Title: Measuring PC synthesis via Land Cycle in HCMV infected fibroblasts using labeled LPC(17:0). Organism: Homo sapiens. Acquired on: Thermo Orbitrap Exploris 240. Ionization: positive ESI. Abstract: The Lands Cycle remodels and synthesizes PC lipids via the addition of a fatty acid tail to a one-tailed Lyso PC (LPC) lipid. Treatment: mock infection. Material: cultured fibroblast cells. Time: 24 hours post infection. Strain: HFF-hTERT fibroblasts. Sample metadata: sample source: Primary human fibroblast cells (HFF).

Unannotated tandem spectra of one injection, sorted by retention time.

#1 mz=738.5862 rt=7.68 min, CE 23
strong (>30%): 597.569 378.277 361.274
medium (5-30%): 596.566 203.180
weak (<5%): 269.226 203.082 184.073

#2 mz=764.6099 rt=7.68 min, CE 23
strong (>30%): 184.073
medium (5-30%): 623.538
weak (<5%): 500.394 387.288

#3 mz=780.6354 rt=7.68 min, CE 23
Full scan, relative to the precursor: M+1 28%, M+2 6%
strong (>30%): 184.073
medium (5-30%): 723.493 641.550 599.500 186.078 185.077
weak (<5%): 146.982

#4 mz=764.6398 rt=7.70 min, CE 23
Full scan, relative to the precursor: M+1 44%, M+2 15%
strong (>30%): 764.640 184.073
medium (5-30%): 500.394
weak (<5%): 623.538 387.289

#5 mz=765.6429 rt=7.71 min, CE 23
strong (>30%): 765.633 184.073

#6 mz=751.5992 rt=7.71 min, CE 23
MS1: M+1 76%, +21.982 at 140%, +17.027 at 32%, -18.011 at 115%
strong (>30%): 184.073
medium (5-30%): 751.598 185.077
weak (<5%): 363.289 186.078

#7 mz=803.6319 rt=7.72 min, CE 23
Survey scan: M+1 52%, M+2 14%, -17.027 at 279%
strong (>30%): 184.073
medium (5-30%): 803.631

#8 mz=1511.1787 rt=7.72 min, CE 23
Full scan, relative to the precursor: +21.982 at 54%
strong (>30%): 779.631 184.073
medium (5-30%): 780.633 778.529 774.600 754.535
weak (<5%): 796.582 779.545 777.522 776.517 755.539

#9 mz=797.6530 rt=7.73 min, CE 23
strong (>30%): 738.512 184.073
medium (5-30%): 614.519 592.538 146.982 86.096
weak (<5%): 737.508 613.516

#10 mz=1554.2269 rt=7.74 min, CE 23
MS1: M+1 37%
strong (>30%): 1554.230 779.631 184.073
medium (5-30%): 801.614 796.582 780.635 775.604 774.600 185.077

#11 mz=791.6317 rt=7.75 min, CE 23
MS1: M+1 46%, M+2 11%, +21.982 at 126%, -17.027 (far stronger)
strong (>30%): 184.073
medium (5-30%): 791.632 606.553

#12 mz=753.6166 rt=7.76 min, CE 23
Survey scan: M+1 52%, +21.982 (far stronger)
strong (>30%): 184.073
medium (5-30%): 753.616

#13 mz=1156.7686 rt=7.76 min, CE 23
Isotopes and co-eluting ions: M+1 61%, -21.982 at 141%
strong (>30%): 1156.768

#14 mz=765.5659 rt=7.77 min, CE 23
strong (>30%): 184.073
weak (<5%): 388.292 387.290

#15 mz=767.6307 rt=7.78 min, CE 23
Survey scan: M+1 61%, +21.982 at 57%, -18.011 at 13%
strong (>30%): 767.632 184.073
medium (5-30%): 185.077
weak (<5%): 626.560

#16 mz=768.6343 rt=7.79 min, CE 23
strong (>30%): 184.073
medium (5-30%): 768.634 709.515 627.532 185.077

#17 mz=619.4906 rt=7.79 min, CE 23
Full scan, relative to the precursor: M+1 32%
strong (>30%): 619.490

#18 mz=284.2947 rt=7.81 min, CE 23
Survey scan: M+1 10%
strong (>30%): 284.295

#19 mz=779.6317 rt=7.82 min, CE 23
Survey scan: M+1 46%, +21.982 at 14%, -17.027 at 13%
strong (>30%): 184.073
medium (5-30%): 779.632

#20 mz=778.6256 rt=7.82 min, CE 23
strong (>30%): 184.073
medium (5-30%): 778.624

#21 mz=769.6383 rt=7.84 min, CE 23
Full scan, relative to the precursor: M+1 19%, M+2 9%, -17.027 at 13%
strong (>30%): 184.073
medium (5-30%): 710.518 629.550 186.078 185.077

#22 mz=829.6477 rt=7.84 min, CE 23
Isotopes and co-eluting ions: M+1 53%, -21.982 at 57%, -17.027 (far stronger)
strong (>30%): 184.073
medium (5-30%): 829.646

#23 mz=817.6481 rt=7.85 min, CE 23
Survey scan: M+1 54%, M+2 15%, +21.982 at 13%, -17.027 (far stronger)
strong (>30%): 184.073
medium (5-30%): 817.651
weak (<5%): 758.514

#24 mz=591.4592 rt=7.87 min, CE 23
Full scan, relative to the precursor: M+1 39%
strong (>30%): 591.459

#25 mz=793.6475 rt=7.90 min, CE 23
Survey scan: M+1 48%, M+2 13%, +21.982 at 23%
strong (>30%): 184.073
medium (5-30%): 793.646 750.512 652.535
weak (<5%): 164.008

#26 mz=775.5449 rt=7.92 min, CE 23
strong (>30%): 184.073
medium (5-30%): 185.077
weak (<5%): 732.502

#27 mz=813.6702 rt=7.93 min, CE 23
strong (>30%): 184.073
medium (5-30%): 185.077

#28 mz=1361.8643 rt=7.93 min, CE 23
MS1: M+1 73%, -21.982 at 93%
strong (>30%): 1361.863

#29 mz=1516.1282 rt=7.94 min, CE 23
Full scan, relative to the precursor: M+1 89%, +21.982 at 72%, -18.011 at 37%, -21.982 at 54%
strong (>30%): 770.557 769.554 768.552 629.550 605.550
medium (5-30%): 788.617 726.511 725.508 630.553 627.531 606.553 341.306 184.073 164.008
weak (<5%): 727.513 628.536

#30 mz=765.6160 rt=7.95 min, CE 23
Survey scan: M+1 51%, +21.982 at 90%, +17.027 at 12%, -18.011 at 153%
strong (>30%): 184.073
medium (5-30%): 765.616
weak (<5%): 185.077

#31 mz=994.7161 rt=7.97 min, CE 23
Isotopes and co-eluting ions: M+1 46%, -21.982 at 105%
strong (>30%): 994.716

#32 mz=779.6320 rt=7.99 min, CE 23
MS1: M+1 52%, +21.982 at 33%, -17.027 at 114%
strong (>30%): 184.073
medium (5-30%): 779.632

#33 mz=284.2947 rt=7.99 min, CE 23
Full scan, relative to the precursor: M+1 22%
strong (>30%): 284.295

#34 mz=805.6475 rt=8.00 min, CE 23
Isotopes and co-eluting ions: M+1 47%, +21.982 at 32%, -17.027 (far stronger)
strong (>30%): 184.073
medium (5-30%): 805.648

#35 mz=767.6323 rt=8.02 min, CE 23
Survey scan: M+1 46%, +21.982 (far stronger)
strong (>30%): 184.073
medium (5-30%): 767.632
weak (<5%): 390.309 389.305

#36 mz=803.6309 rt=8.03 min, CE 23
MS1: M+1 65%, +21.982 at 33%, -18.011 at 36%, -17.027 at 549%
strong (>30%): 184.073
medium (5-30%): 803.631 185.077
weak (<5%): 744.551

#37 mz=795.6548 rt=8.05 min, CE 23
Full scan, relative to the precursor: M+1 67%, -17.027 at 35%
strong (>30%): 184.073
medium (5-30%): 737.502 655.565
weak (<5%): 616.602 613.514 264.269 185.077

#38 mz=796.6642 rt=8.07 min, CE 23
strong (>30%): 184.073
medium (5-30%): 737.502 655.565
weak (<5%): 616.602 613.516 264.268 185.077

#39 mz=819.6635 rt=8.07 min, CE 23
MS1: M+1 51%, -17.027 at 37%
strong (>30%): 819.656 184.073
weak (<5%): 760.533 634.583

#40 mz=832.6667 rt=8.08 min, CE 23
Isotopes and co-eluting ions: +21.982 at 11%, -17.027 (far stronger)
strong (>30%): 184.073
medium (5-30%): 832.668 774.578 355.070 185.077
weak (<5%): 647.596

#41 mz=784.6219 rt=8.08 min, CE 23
strong (>30%): 643.566 184.073
medium (5-30%): 725.507
weak (<5%): 644.569 601.516

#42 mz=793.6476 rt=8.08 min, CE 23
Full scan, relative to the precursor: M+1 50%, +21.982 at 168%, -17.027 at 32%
strong (>30%): 184.073
medium (5-30%): 793.648

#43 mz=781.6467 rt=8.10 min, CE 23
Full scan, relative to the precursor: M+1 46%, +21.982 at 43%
strong (>30%): 184.073
medium (5-30%): 781.648 185.077

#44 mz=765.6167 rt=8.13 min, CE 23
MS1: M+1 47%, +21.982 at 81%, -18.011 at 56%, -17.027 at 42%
strong (>30%): 184.073
medium (5-30%): 765.620 624.597
weak (<5%): 102.128

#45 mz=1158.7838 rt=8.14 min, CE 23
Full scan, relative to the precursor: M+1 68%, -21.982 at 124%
strong (>30%): 1158.784

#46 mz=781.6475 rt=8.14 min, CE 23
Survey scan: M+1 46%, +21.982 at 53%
strong (>30%): 184.073
medium (5-30%): 739.525 723.498 641.546 185.077 164.008
weak (<5%): 599.498 146.982

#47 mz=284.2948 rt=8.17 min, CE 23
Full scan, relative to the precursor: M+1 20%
strong (>30%): 284.295

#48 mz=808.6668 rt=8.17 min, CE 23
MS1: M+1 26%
strong (>30%): 184.073
medium (5-30%): 808.665 185.077
weak (<5%): 749.502

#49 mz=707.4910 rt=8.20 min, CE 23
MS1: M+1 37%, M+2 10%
strong (>30%): 663.455 607.390 566.559 184.073
medium (5-30%): 625.030 594.182 551.327 525.588 357.373 185.077 83.007

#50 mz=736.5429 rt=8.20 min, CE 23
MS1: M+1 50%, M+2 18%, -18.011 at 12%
strong (>30%): 663.453 607.390 184.073
medium (5-30%): 736.539 551.327 185.077
weak (<5%): 664.458 608.393 495.264

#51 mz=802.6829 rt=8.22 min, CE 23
strong (>30%): 184.073
weak (<5%): 185.077

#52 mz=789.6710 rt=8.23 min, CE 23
strong (>30%): 184.073
medium (5-30%): 185.077

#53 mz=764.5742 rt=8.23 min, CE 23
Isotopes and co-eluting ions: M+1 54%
strong (>30%): 264.269 184.073
medium (5-30%): 666.462 605.606 587.595 265.272 103.131 102.128
weak (<5%): 589.611 586.592 582.549 575.596 185.077

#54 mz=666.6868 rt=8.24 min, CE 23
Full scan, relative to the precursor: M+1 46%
strong (>30%): 610.401 565.566 554.338 553.335
medium (5-30%): 611.403 609.398 552.332 498.275 497.272 496.268 327.337 309.327 299.306 281.295 102.128
weak (<5%): 555.340

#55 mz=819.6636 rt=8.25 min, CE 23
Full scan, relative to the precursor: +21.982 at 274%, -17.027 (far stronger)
strong (>30%): 777.540 679.563 184.073 164.008
medium (5-30%): 778.542 761.547 697.575 680.566 657.581 185.077 120.966
weak (<5%): 790.613 762.576 733.476 86.097

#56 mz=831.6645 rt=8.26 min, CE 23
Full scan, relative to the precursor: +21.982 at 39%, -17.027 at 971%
strong (>30%): 184.073
medium (5-30%): 803.118 647.594 355.070 299.061 185.077
weak (<5%): 803.623 745.474 630.618 356.071 221.084

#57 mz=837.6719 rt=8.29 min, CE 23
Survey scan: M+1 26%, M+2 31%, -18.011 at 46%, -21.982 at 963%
strong (>30%): 837.676 778.601
medium (5-30%): 777.597 654.607 653.604 184.073

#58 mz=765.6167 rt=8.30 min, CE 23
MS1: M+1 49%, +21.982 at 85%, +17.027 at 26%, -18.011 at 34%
strong (>30%): 184.073
medium (5-30%): 765.617 102.128
weak (<5%): 664.456

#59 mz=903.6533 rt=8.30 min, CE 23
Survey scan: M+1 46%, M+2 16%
strong (>30%): 835.666 776.592
medium (5-30%): 836.672 652.599
weak (<5%): 903.651 777.597

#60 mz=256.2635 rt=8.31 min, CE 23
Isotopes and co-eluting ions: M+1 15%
strong (>30%): 256.263
weak (<5%): 256.186

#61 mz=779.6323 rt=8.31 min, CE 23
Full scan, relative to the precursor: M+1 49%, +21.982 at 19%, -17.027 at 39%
strong (>30%): 184.073
medium (5-30%): 779.639 736.533

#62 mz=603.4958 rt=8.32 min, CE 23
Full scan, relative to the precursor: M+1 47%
strong (>30%): 603.495

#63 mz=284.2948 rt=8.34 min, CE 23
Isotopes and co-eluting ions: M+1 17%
strong (>30%): 284.295

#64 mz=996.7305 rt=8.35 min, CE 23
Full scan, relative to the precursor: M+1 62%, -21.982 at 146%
strong (>30%): 996.732

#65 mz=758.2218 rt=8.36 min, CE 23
strong (>30%): 617.587 184.073
medium (5-30%): 503.107 429.089 415.036 394.339 393.337 380.324 379.321 368.324 367.321 366.308 365.305 359.029 355.070 299.062 281.051 239.095

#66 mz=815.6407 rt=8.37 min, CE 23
strong (>30%): 184.073
medium (5-30%): 186.078 185.077

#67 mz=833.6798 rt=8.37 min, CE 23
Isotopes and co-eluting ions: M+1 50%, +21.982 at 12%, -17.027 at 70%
strong (>30%): 833.671 184.073
medium (5-30%): 355.070
weak (<5%): 774.577 747.492 356.070

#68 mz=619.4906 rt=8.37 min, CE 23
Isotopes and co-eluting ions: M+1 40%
strong (>30%): 619.490

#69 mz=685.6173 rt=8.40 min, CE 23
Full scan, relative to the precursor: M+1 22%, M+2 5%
strong (>30%): 431.087 430.090 429.089 359.029 356.071 355.070 88.112
medium (5-30%): 587.501 565.518 361.026 360.030 357.068 342.019 341.018 299.062 239.095 225.043 221.085

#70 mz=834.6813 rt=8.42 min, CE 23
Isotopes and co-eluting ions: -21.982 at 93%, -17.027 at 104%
strong (>30%): 834.680
medium (5-30%): 776.593 747.491 652.600 184.073
weak (<5%): 791.558 748.493 693.577 357.068 355.071 202.078 185.077 164.008

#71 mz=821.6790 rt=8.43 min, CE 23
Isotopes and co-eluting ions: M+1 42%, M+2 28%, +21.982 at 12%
strong (>30%): 821.669 184.073
weak (<5%): 762.573

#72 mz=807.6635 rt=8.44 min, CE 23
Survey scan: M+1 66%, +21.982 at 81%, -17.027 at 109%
strong (>30%): 184.073
medium (5-30%): 807.665

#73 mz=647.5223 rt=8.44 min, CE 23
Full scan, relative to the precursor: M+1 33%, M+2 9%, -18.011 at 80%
strong (>30%): 647.522
weak (<5%): 202.078

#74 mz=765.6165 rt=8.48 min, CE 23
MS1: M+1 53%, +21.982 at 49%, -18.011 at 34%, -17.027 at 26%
strong (>30%): 184.073
medium (5-30%): 765.621 102.128
weak (<5%): 202.078
